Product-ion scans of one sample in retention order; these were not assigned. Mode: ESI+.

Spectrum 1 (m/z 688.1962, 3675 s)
149.045	81
151.041	38
221.084	40
223.080	41
225.042	46
287.006	40
343.014	57
361.025	100
362.025	42
363.023	46

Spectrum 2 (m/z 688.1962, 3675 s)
298.090	22
304.141	16
358.886	17
374.434	16
406.173	18
431.272	35
432.079	100
433.067	52
434.141	58
555.423	27

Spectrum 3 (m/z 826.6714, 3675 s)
184.073	47
826.662	100

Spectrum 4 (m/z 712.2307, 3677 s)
386.272	55
426.406	55
547.580	57
614.667	60
622.529	53
643.631	100
649.814	53
652.678	71
658.600	61
685.735	56

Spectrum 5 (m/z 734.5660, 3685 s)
183.983	100

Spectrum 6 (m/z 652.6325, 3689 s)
155.114	21
157.083	20
171.146	20
341.283	100
342.289	99
367.268	20
368.355	21
594.629	22
634.570	83
635.481	33

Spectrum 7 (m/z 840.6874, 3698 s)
160.932	10
184.073	100
191.801	10
207.181	11
207.997	46
301.702	10
329.324	10
367.869	9
633.572	14
655.560	44

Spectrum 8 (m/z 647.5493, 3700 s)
269.267	14
270.105	12
287.181	39
288.233	54
289.293	37
341.307	21
342.291	55
343.217	15
362.328	17
629.617	100

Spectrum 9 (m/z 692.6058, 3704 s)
248.266	6
266.198	9
352.320	10
520.756	8
614.582	10
616.734	7
618.569	5
630.794	7
656.867	5
674.763	100

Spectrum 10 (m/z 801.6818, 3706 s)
184.079	100
185.067	12
620.701	4
639.535	3
640.713	7
661.668	4
784.788	18

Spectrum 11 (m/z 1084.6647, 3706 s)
434.262	15
450.318	17
474.300	13
915.723	12
921.038	21
982.649	14
1011.611	53
1022.432	18
1028.487	10
1067.580	100

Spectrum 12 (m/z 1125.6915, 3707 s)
475.368	5
899.477	42
955.565	71
956.660	3
1011.646	100
1067.697	47
1107.929	9

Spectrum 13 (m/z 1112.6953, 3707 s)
675.203	5
731.267	18
787.329	55
843.391	100
899.453	61
955.516	21
1011.582	4

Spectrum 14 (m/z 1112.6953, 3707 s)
899.515	6
955.599	41
1011.599	100
1012.278	7
1067.626	77
1068.353	3

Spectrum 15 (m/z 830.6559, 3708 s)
184.041	97
414.375	23
489.168	7
519.286	37
551.444	14
706.640	11
707.819	25
787.675	100
812.707	10
813.776	6

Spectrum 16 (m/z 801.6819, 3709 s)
183.976	29
618.806	38
619.704	75
620.544	79
621.737	87
624.032	22
637.719	32
638.912	21
639.709	100
782.944	16

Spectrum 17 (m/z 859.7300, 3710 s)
104.992	4
110.021	6
120.966	17
184.073	96
185.076	24
186.078	14
207.998	100
209.002	6
652.536	13
674.518	36

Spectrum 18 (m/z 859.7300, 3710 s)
466.384	25
467.457	51
506.339	60
507.493	61
652.697	30
674.674	100
757.718	22
761.603	21
771.823	22
842.774	22

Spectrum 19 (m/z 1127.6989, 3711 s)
477.289	8
900.583	20
955.894	11
956.690	41
957.581	90
1012.571	24
1013.573	100
1068.742	23
1069.745	44
1070.508	8

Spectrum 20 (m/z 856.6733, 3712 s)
183.993	100
511.573	21
601.611	9
673.780	14
769.635	14
796.877	41
797.776	79
798.874	10
837.904	10
838.870	47

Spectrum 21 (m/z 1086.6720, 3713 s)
354.341	13
434.196	13
460.290	14
653.638	10
970.652	17
1013.595	42
1026.996	26
1042.881	10
1069.154	56
1069.798	100

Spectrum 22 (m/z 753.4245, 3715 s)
361.309	30
362.323	32
364.253	42
390.351	25
392.292	100
393.251	85
655.606	29
694.609	61
710.575	33
735.690	52

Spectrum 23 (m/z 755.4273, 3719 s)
410.695	5
667.821	7
696.310	15
697.462	100
698.231	5
711.719	10
712.476	5
713.678	6
736.653	5
737.886	8

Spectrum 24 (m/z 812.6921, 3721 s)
120.966	17
184.073	54
185.075	5
207.997	100
284.291	7
304.819	5
605.549	23
627.529	6
632.634	22
691.997	4

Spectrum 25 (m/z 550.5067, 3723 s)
239.253	4
304.148	6
342.248	4
450.326	5
459.303	5
477.652	4
495.410	100

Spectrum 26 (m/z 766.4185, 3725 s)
95.085	5
121.101	5
164.007	7
184.073	20
252.268	11
264.268	100
339.288	8
625.513	24
668.473	22
678.322	5

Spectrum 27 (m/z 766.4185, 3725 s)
264.217	51
586.669	59
604.566	36
616.642	25
625.565	80
668.598	100
707.492	32
723.651	63
747.536	27
749.754	31

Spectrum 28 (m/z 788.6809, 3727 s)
183.996	100
524.397	5
603.635	6
647.661	9
742.329	3

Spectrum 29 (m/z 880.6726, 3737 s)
183.980	28
793.523	100
837.598	6

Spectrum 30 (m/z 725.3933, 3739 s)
333.296	23
339.970	22
351.355	100
707.549	8
708.379	47

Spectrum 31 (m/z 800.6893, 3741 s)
184.031	54
620.747	11
659.606	27
677.656	6
740.755	6
741.698	35
757.638	25
782.675	100
783.617	6
791.516	4

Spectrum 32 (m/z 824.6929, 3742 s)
146.981	90
184.072	82
262.253	68
263.256	69
326.964	24
519.826	23
619.601	81
641.599	25
765.573	100
767.503	26

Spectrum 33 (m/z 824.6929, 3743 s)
644.500	20
662.738	6
765.675	81
806.767	8
807.866	3
824.698	100

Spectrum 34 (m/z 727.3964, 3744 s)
423.471	100
433.405	33
538.859	67
546.630	50
604.782	54
628.719	66
669.788	42
682.510	66
683.615	77
708.724	61

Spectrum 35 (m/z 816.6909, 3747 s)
184.189	93
349.417	72
461.252	75
625.693	66
693.761	79
727.029	36
758.335	49
770.696	100
773.651	30
774.549	33

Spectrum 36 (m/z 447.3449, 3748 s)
141.118	87
265.299	12
266.227	14
288.288	14
289.245	100
293.335	21
307.213	12
335.311	26
429.488	35
431.122	26

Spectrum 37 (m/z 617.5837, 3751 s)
279.274	9
289.336	10
293.279	8
305.300	21
307.287	100
309.376	20
327.387	9
333.383	24
599.598	70
617.581	95

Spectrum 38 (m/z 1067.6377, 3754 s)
417.287	8
787.330	18
843.391	91
899.453	100
955.515	87
1011.581	15

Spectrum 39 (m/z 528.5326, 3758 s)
136.997	24
206.176	28
258.213	22
264.323	25
299.097	34
311.348	27
420.477	50
483.404	25
510.557	100
511.578	98

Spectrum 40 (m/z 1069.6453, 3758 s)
788.330	10
789.338	18
843.376	9
844.398	46
845.398	71
900.454	35
901.461	96
956.517	19
957.524	100
1013.590	14

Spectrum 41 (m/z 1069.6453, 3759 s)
956.572	4
957.571	14
1012.815	19
1013.624	100
1014.545	5

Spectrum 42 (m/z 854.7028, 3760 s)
647.773	1
732.131	2
774.697	1
811.658	2
826.087	3
835.964	3
854.712	100

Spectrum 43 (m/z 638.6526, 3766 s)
283.308	8
311.337	13
526.314	4
581.314	5
582.289	28
583.198	4
593.685	100
594.513	8
620.600	32
621.339	5

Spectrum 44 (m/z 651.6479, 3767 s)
155.041	25
173.048	19
211.149	37
226.261	21
250.296	24
341.306	97
342.409	58
386.421	19
596.455	25
634.721	100

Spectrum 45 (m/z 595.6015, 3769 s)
309.326	15
310.309	67
311.313	100
312.316	27
327.336	14
328.340	19
329.343	5

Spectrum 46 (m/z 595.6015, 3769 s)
309.315	60
310.265	100
311.312	57
312.231	10
328.363	26
329.401	10
576.608	10
577.741	10

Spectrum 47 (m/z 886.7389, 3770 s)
252.268	15
264.268	100
282.280	8
384.379	7
513.474	4
618.615	11
630.613	27
632.610	5
648.624	10
738.243	4

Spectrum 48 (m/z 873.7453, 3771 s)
184.073	100
185.076	29
186.077	19

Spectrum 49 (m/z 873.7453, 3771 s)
184.133	100
184.976	20
186.071	32
507.255	17
727.869	14
783.659	18
810.627	15
837.011	16
855.476	17
856.541	15

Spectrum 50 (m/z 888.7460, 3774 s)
649.728	3
650.761	15
668.763	7
810.769	5
811.751	14
812.697	100
813.405	6
829.966	5
830.729	17
870.706	4

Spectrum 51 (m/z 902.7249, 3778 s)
646.618	4
688.371	5
811.122	4
839.991	4
843.624	6
844.903	8
846.512	9
884.799	20
886.007	6
902.734	100

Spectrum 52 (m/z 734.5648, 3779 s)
678.391	100

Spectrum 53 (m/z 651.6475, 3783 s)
197.070	5
239.212	5
265.294	6
341.348	41
367.285	9
593.669	16
621.646	16
631.628	6
632.758	15
633.723	100

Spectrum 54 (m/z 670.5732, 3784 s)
95.084	48
106.856	39
242.204	40
261.200	40
268.264	100
288.928	52
408.416	84
480.658	44
605.843	45
652.622	66

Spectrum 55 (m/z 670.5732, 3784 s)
363.238	24
410.463	27
487.384	18
579.612	19
609.320	33
614.418	23
615.471	21
625.684	78
628.397	20
652.664	100

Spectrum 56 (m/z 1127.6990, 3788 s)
475.258	26
476.383	33
477.290	34
505.580	23
819.876	24
838.031	24
1068.679	41
1084.154	26
1110.005	100
1111.053	30

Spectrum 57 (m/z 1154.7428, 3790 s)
504.400	83
516.668	88
527.432	46
531.420	47
544.496	100
1067.490	88
1094.813	55
1122.797	54
1136.426	73
1137.552	71

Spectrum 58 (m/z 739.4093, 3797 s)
340.066	18
364.126	15
365.305	100
455.679	17
576.708	14
642.524	18
681.210	21
704.579	22
712.609	12
722.498	90

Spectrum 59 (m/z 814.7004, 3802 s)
164.007	9
184.073	100
207.998	10
400.210	6
447.728	6
560.437	6
651.512	8
673.517	16
685.367	6
794.631	6

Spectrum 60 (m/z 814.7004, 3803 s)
184.111	5
629.551	11
634.796	8
673.679	10
716.534	4
771.554	10
796.739	100

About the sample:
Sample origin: Mus musculus
MS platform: LTQ Orbitrap Velos
Preparation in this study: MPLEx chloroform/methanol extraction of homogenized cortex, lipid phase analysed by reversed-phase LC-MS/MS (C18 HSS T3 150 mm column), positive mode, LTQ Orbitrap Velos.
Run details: material: brain cortex; extract: MPLEx chloroform/methanol, lipid phase; method: LC-MS/MS lipidomics, positive mode, C18 150 mm; treatment: West Nile virus E218A mutant; strain: C57BL/6J; time: 6 days
Project: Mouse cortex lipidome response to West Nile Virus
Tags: omics, lipidomics, WNV
